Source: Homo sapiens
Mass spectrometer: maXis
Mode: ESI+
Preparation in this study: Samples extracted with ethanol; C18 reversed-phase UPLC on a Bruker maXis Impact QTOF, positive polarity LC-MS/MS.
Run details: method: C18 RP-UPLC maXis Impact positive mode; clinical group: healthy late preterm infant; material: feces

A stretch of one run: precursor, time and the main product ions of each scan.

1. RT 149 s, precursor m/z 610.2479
mass: 126.0251 321.2269 331.2127 332.2175 333.2297 334.2318 349.2225 351.2401 446.2459 458.2451 460.2573 464.2556 474.2416 476.2575
intensity: 74.51 52.29 100.00 29.42 79.93 25.85 47.68 50.73 32.40 55.81 26.73 40.72 45.41 63.13

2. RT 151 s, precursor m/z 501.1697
mass: 97.0312 153.0585 154.0649 159.0004 170.0616 185.0853 186.0871 187.0901 237.0308 301.0728 317.0943 403.0986 445.1109 501.1702
intensity: 1.91 3.08 2.05 1.61 1.33 15.84 2.71 1.68 1.54 1.65 4.90 2.47 1.43 100.00

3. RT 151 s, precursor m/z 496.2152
mass: 115.0413 153.0585 154.0648 167.0741 170.0617 185.0854 186.0884 197.0854 209.0860 227.0983 251.1303 263.0968 268.0766 281.1094
intensity: 4.90 19.65 5.90 4.95 7.31 100.00 8.59 6.99 10.91 9.67 5.14 3.71 3.72 5.31

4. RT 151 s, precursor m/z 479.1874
mass: 153.0589 167.0750 178.0667 182.0623 185.0848 194.0622 195.0668 197.0860 209.0856 227.0969 251.0986 251.1313 263.0977 281.1080
intensity: 23.69 44.21 32.28 15.53 100.00 70.61 30.25 71.09 91.26 69.14 26.98 59.57 41.19 24.83

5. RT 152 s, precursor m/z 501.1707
mass: 153.0570 170.0612 185.0848 186.0878 206.0616 219.0206 259.0741 268.0744 301.0670 313.0657 317.0912 403.1035 471.1250 501.1710
intensity: 3.41 1.95 13.61 1.98 1.56 1.50 1.27 1.68 1.67 1.77 2.48 2.65 1.67 100.00

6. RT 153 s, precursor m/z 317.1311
mass: 102.0933 105.0362 149.0631 150.0670 152.0515 167.0744 178.0669 179.0393 181.0905 182.0613 194.0624 195.0695 197.0856 209.0870
intensity: 3.31 36.72 100.00 11.38 3.89 7.32 9.34 3.50 4.70 21.14 18.97 3.67 18.49 5.25

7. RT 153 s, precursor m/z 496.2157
mass: 115.0422 133.0544 153.0583 154.0645 167.0734 170.0615 185.0852 186.0871 194.0630 197.0837 209.0856 227.0957 263.0983 281.1078
intensity: 4.31 5.44 20.50 4.86 4.47 5.91 100.00 12.01 5.93 8.38 8.34 8.22 4.90 3.94

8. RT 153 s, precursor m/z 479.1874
mass: 115.0408 153.0593 167.0742 178.0653 185.0853 194.0624 195.0693 197.0855 209.0862 221.0875 227.0970 251.1321 263.0991 281.1080
intensity: 17.22 21.61 59.57 21.26 95.80 84.72 42.19 92.68 100.00 25.07 75.44 43.31 32.57 23.99

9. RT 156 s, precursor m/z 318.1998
mass: 83.0881 85.0312 105.0362 106.0398 111.0836 121.0692 139.0792 144.1053 149.0634 150.0670 157.0901 175.1013 259.1250 318.2002
intensity: 22.22 100.00 27.64 17.03 20.56 10.03 42.14 16.33 67.48 53.12 60.30 33.59 9.89 46.04

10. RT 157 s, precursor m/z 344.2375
mass: 89.0623 105.0365 106.0399 107.0724 133.0899 134.0925 163.0800 164.0840 177.1165 246.0480 258.0502 283.1800 294.0538 327.2084
intensity: 100.00 56.93 6.79 4.41 63.92 5.35 43.14 5.70 20.00 4.27 5.14 5.26 4.21 12.26

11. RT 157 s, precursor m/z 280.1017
mass: 92.0523 95.0635 108.0474 109.0509 110.0627 122.0745 124.0903 125.0930 156.0159 157.0182 186.0381 204.0494 205.0519 213.1191
intensity: 34.69 4.40 59.33 4.55 5.00 7.64 100.00 8.41 50.15 4.42 13.73 63.57 5.29 18.69

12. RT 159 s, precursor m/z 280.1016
mass: 92.0523 93.0576 95.0635 108.0474 109.0505 110.0629 122.0747 124.0904 125.0932 156.0157 186.0386 204.0494 205.0519 213.1193
intensity: 37.18 4.19 4.56 60.60 4.90 5.71 8.31 100.00 8.00 45.85 13.16 57.67 5.38 17.98

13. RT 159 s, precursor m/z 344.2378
mass: 89.0632 99.0544 105.0368 106.0394 133.0887 134.0938 153.0612 163.0798 164.0822 177.1183 211.1492 217.0812 311.1709 327.2124
intensity: 41.85 4.65 100.00 7.22 40.16 3.77 5.18 96.00 13.51 6.38 9.70 4.61 3.85 4.30

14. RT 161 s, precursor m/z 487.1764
mass: 173.0850 209.0839 210.0873 241.1482 261.0732 267.1811 301.0814 302.0868 303.0808 485.2298
intensity: 3.58 43.26 6.27 3.37 4.46 3.28 100.00 16.42 12.79 4.13

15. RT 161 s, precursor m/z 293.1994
mass: 81.0727 84.0820 95.0882 99.0479 102.0941 105.0365 120.0849 123.1197 128.1108 145.0533 150.0813 197.0132 202.1124 203.1172
intensity: 9.74 8.64 7.97 6.57 50.10 8.70 9.00 34.99 6.93 44.21 34.86 8.21 100.00 11.61

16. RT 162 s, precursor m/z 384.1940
mass: 143.0890 145.1059 157.1052 195.1212 197.1377 199.1534 213.1698 225.1682 251.1859 268.2130 269.1959 286.2256 304.2329 384.1947
intensity: 18.16 16.65 34.45 18.26 29.08 100.00 31.37 22.18 65.48 30.96 45.09 61.08 26.15 68.12

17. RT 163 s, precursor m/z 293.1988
mass: 81.0720 84.0849 99.0462 102.0948 123.1207 124.1244 128.1095 145.0530 146.0595 150.0821 193.1440 202.1133 203.1160 291.1415
intensity: 14.05 11.76 7.35 60.74 30.30 4.93 8.40 51.90 6.10 10.78 10.63 100.00 11.65 5.62

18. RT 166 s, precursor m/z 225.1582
mass: 95.0637 96.0708 109.0785 179.1593 180.1623 207.1546 208.1589
intensity: 8.50 24.29 10.91 30.64 4.97 100.00 8.27

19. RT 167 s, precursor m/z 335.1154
mass: 91.0566 105.0373 128.0573 149.0632 150.0673 159.0951 160.0479 173.0545 176.0755 245.1171 289.1086 290.1104 333.1624 335.1151
intensity: 8.59 7.79 14.17 38.01 22.31 14.83 12.30 6.46 15.91 4.50 36.77 6.46 7.23 100.00

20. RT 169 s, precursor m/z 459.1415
mass: 175.1244 182.0547 183.0586 184.0520 208.0346 209.0379 210.0307 327.0967 328.0988
intensity: 3.35 99.22 9.66 4.24 100.00 9.97 3.13 46.29 8.17

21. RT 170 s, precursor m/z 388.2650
mass: 70.0693 87.0464 89.0624 107.0714 133.0899 134.0934 177.1169 283.1838 327.2094 371.2408
intensity: 4.25 6.74 100.00 3.55 90.43 4.04 26.54 3.09 3.48 12.07

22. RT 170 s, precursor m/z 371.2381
mass: 89.0624 105.0362 105.0707 133.0892 135.0854 137.0628 149.0647 151.0804 159.1256 160.0476 177.1151 279.1182 369.2215
intensity: 100.00 5.46 4.27 75.24 4.86 4.32 8.48 5.84 5.14 4.60 14.49 4.22 4.16

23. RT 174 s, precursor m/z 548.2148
mass: 81.0727 155.0882 157.1062 159.1195 233.0837 249.1706 251.1910 293.2005 311.2104 312.2124 337.1134 338.1182 343.1812 477.1248
intensity: 6.45 5.73 5.78 6.45 10.21 5.69 5.60 6.76 9.05 6.27 100.00 21.28 10.66 5.64

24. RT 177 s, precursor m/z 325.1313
mass: 100.0423 105.0383 106.0679 114.0398 128.0570 132.0842 134.0639 147.0955 160.0478 174.0634 175.0926 189.0745 261.1133 323.1565
intensity: 13.68 8.39 21.52 8.05 100.00 28.93 17.31 54.59 57.23 41.89 15.11 12.61 7.92 8.83

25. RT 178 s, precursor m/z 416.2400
mass: 81.0717 99.0472 102.0943 115.0426 123.1204 159.0697 160.0736 176.0964 202.1140 216.1293 217.1319 242.1453 416.2406
intensity: 3.47 3.14 6.52 7.95 24.44 31.52 3.29 4.70 13.32 100.00 11.66 7.58 17.88

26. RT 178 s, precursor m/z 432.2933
mass: 89.0626 90.0657 133.0898 134.0922 177.1166 178.1212 221.1452 415.2672 416.2674
intensity: 80.57 5.01 100.00 5.84 35.23 3.69 5.31 18.69 3.25

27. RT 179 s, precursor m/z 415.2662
mass: 81.0731 89.0627 99.0462 102.0942 115.0430 123.1201 133.0900 145.0534 159.0700 177.1178 202.1133 203.1172 216.1289 217.1339
intensity: 4.80 41.87 5.31 6.77 9.27 30.27 35.91 30.96 26.64 8.89 100.00 10.44 77.25 9.14

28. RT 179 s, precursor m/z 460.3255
mass: 89.0626 133.0898 177.1163 213.0499 229.0811 231.0613 247.0942 249.0721 287.0881 305.0997 415.2673 440.1857 441.1918 458.2011
intensity: 45.19 71.00 31.79 26.88 24.91 35.40 60.64 54.20 39.06 100.00 28.25 53.03 15.93 66.11

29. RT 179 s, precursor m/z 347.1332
mass: 83.0888 105.0371 111.0824 129.0937 139.0796 157.0910 175.1018 226.0939 241.1065 249.0694 283.1172 287.1131 301.1303 347.1327
intensity: 22.35 11.55 17.86 6.96 12.90 100.00 82.96 13.70 10.75 9.12 9.30 8.32 7.43 9.02

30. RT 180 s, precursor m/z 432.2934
mass: 87.0472 89.0627 90.0666 133.0900 134.0946 177.1167 221.1454 231.0602 249.0724 327.2100 371.2369 415.2705 416.2713
intensity: 5.26 100.00 6.52 89.79 6.89 29.13 4.89 4.46 5.37 3.57 3.49 11.24 3.52

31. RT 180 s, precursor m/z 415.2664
mass: 89.0631 99.0485 115.0407 123.1207 133.0896 145.0528 159.0667 177.1187 202.1132 203.1172 216.1287 228.1291 239.1331 259.0939
intensity: 31.93 6.55 7.17 17.35 22.67 22.00 12.19 4.97 100.00 11.74 19.14 5.96 6.85 5.69

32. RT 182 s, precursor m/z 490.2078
mass: 133.1054 143.0896 145.1048 147.1206 157.1055 159.1223 183.1220 197.1378 199.1541 253.2029 254.2067 271.2130 272.2161 351.1725
intensity: 11.74 7.68 12.11 12.12 20.57 17.83 12.23 8.38 26.49 100.00 22.60 47.17 11.69 7.69

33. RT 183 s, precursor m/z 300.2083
mass: 81.0730 84.0839 99.0469 102.0944 115.0420 123.1204 145.0538 159.0700 193.1441 202.1134 216.1289 228.1280 238.1869 256.1982
intensity: 26.98 15.11 18.08 95.02 14.01 58.20 60.69 21.84 18.71 100.00 27.27 11.35 24.10 21.90

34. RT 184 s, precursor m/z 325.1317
mass: 100.0419 106.0689 107.0536 114.0413 128.0564 132.0856 134.0635 147.0948 160.0486 174.0629 175.0919 189.0755 307.1180 323.1555
intensity: 14.40 9.61 11.98 8.50 100.00 24.37 10.95 29.91 47.29 53.08 16.21 11.11 12.54 10.64

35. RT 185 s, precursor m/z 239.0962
mass: 105.0350 109.0786 110.0877 123.0955 131.0525 133.1052 135.0854 193.1753 199.0688 217.0814 221.1711 222.1755 235.0888 239.0960
intensity: 6.49 7.56 21.66 12.52 6.32 6.26 5.92 27.64 6.60 15.80 100.00 15.45 6.77 9.76

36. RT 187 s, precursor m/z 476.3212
mass: 87.0474 89.0628 90.0668 107.0744 131.0737 133.0896 134.0934 175.1028 177.1178 216.1300 221.1446 459.2940
intensity: 4.76 84.72 3.64 3.39 3.35 100.00 8.14 3.20 38.43 3.50 3.88 13.79

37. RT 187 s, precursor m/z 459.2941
mass: 87.0479 89.0627 90.0658 115.0807 131.0741 133.0899 134.0939 177.1176 221.1426 246.1426 459.2959
intensity: 6.89 100.00 6.22 3.07 4.66 83.79 5.23 25.05 4.31 3.96 3.96

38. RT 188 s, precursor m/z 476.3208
mass: 87.0464 89.0630 103.0431 123.1215 131.0722 133.0902 177.1170 203.0621 216.1299 221.1475 260.1207 261.1241 459.2943 474.2502
intensity: 9.54 81.20 9.08 12.67 6.71 100.00 32.08 11.87 16.21 7.67 44.26 7.71 12.13 8.58

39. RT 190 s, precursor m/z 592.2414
mass: 126.0261 227.1489 281.1437 333.2299 335.2471 337.1167 351.2414 353.2568 365.1455 460.2648 464.2597 476.2597 478.2761 494.2745
intensity: 100.00 21.78 58.30 41.89 43.99 26.68 56.79 30.74 19.58 25.24 16.38 26.56 24.06 15.82

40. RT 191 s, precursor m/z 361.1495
mass: 91.0572 105.0371 151.0423 152.0770 163.0803 164.0844 181.0564 199.0887 213.1100 241.1067 255.1208 273.1322 283.1099 301.1235
intensity: 8.41 79.64 10.27 6.74 100.00 9.03 8.91 6.68 9.83 6.12 5.81 28.76 8.66 11.63

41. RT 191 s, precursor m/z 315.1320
mass: 105.0369 149.0642 150.0676
intensity: 38.43 100.00 10.25

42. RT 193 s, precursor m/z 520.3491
mass: 87.0469 89.0627 90.0658 133.0901 134.0937 175.1023 177.1179 178.1210 221.1454 459.3002 503.3221 504.3259
intensity: 4.13 69.48 5.20 100.00 7.18 3.27 34.52 3.16 6.88 3.02 13.56 4.03

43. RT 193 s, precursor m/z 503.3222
mass: 87.0479 89.0625 90.0660 131.0733 133.0902 134.0940 156.0815 175.1025 177.1187 221.1488 265.1138
intensity: 11.22 94.19 4.55 7.54 100.00 8.78 3.32 4.70 25.37 6.57 3.13

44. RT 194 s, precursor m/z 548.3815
mass: 89.0624 126.0279 133.0901 177.1172 197.1360 233.0849 307.1629 333.2325 337.1155 338.1149 351.2429 476.2648 503.3181 548.3842
intensity: 22.62 16.10 64.45 24.62 10.03 14.42 12.90 15.54 100.00 14.10 10.84 12.66 18.30 21.62

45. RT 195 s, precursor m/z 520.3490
mass: 87.0462 89.0631 90.0672 103.0426 131.0744 133.0903 134.0949 175.1017 177.1179 221.1473 337.1177 416.2016 503.3240 504.3232
intensity: 5.52 57.86 6.45 6.48 4.04 100.00 6.71 5.58 30.13 4.01 8.13 5.90 13.60 4.33

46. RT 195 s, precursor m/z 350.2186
mass: 84.0847 99.0474 115.0430 123.1207 143.0988 145.0541 151.0442 159.0713 202.1142 203.1173 207.0716 216.1296 217.1368 228.1331
intensity: 10.19 8.97 6.46 34.38 32.25 40.75 18.62 13.72 100.00 9.92 7.08 29.59 7.35 7.80

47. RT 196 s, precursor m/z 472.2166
mass: 158.0894 159.1204 171.1230 197.1166 211.1397 247.0929 251.1336 275.0885 390.2418 454.2047 455.2080 469.2570 470.2718 472.2169
intensity: 7.75 8.62 7.15 6.48 14.71 6.82 10.42 9.96 8.22 35.42 19.79 17.92 8.36 100.00

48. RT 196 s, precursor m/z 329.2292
mass: 95.0882 105.0372 109.1057 116.0736 137.0642 137.0992 149.0643 151.0809 155.1114 158.0975 175.1245 227.1125 253.1330 329.2285
intensity: 10.42 23.29 7.30 9.30 15.48 5.85 100.00 11.24 40.62 11.55 25.17 7.77 5.61 24.68

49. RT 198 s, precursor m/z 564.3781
mass: 87.0470 89.0633 131.0750 133.0903 134.0945 175.1031 177.1178 178.1213 221.1466 265.1743 337.1150 547.3513 548.3531 564.3781
intensity: 3.92 57.86 3.81 100.00 7.68 3.96 41.41 3.71 7.54 4.05 3.96 20.74 5.63 4.46

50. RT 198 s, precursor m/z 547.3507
mass: 87.0479 89.0632 126.0253 131.0748 133.0901 134.0945 175.1040 177.1180 221.1438 333.2356 337.1169 337.2628 412.2981 458.2508
intensity: 9.54 76.76 5.32 4.11 100.00 10.30 3.62 32.45 3.73 8.44 18.92 4.50 5.62 4.45

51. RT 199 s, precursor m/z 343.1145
mass: 81.0735 85.0317 95.0893 105.0373 106.0428 123.1205 130.1269 140.0531 163.0814 164.0827 171.0711 181.0563 182.0587 239.1362
intensity: 8.51 8.54 7.97 85.21 7.86 17.49 76.90 6.70 93.80 7.28 11.33 100.00 9.49 11.41

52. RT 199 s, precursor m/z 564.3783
mass: 87.0474 89.0630 131.0754 133.0905 134.0940 177.1187 178.1207 221.1473 249.1201 337.1175 365.1522 547.3519 548.3555 564.3754
intensity: 5.62 66.21 4.86 100.00 8.14 43.63 4.51 7.24 11.72 11.14 5.30 16.27 5.98 4.26

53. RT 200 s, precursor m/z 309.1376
mass: 87.0296 91.0575 100.0427 128.0572 129.0610 130.0538 136.0804 146.0687 164.0586 174.0645 175.0670 177.1081 263.1305 309.1378
intensity: 4.19 14.48 12.82 100.00 7.86 4.20 13.40 7.66 6.81 66.46 4.87 11.10 9.14 7.91

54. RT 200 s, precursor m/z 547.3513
mass: 89.0624 126.0267 133.0912 227.1516 267.1679 315.2213 319.2526 333.2323 337.1149 337.2637 351.2434 412.2983 458.2540 476.2626
intensity: 84.86 43.46 100.00 31.54 37.13 37.52 33.69 86.23 64.06 59.72 31.40 64.89 78.61 47.83

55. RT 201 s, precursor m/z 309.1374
mass: 87.0295 91.0579 100.0428 128.0572 129.0604 130.0536 136.0803 146.0685 164.0585 174.0644 175.0673 177.1082 263.1310 309.1376
intensity: 4.95 21.40 15.58 100.00 7.60 4.23 13.45 7.23 6.82 52.49 4.02 10.32 6.76 5.67

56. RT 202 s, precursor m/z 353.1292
mass: 91.0577 100.0428 114.0414 128.0572 129.0608 136.0809 160.0484 174.0645 177.1078 217.0724 220.0508 263.1286 309.1394 351.1891
intensity: 17.04 14.01 23.58 100.00 7.90 13.44 66.41 71.04 14.00 11.71 9.93 8.72 9.33 7.40

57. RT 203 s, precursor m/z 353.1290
mass: 91.0570 100.0431 114.0405 128.0574 136.0796 146.0694 160.0487 174.0643 177.1076 217.0721 220.0503 263.1297 309.1380 351.1914
intensity: 21.83 11.33 22.99 100.00 15.97 9.79 57.67 79.35 13.89 11.99 10.91 12.99 10.38 9.94

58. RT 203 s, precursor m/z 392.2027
mass: 107.0888 133.0692 145.0686 157.0696 159.0853 160.0890 177.0992 183.0867 197.1020 211.1195 253.1667 254.1726 260.1593 271.1794
intensity: 11.40 56.88 7.06 52.39 100.00 10.35 6.88 6.88 10.35 8.24 95.90 14.55 8.10 24.07

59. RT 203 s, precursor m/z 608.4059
mass: 87.0477 89.0632 131.0742 133.0905 134.0933 175.1036 177.1183 221.1456 267.1659 268.1672 365.1487 591.3796 592.3831 608.4064
intensity: 4.61 51.07 4.11 100.00 5.81 4.83 44.38 9.16 28.37 4.14 4.28 25.46 7.31 8.70

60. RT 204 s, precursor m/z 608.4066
mass: 87.0474 89.0631 131.0745 133.0903 134.0943 175.1028 177.1183 221.1450 267.1658 268.1677 365.1477 591.3786 592.3846 608.4072
intensity: 8.90 64.55 4.91 100.00 5.36 4.33 39.84 6.73 63.67 7.77 9.89 18.43 5.88 6.38
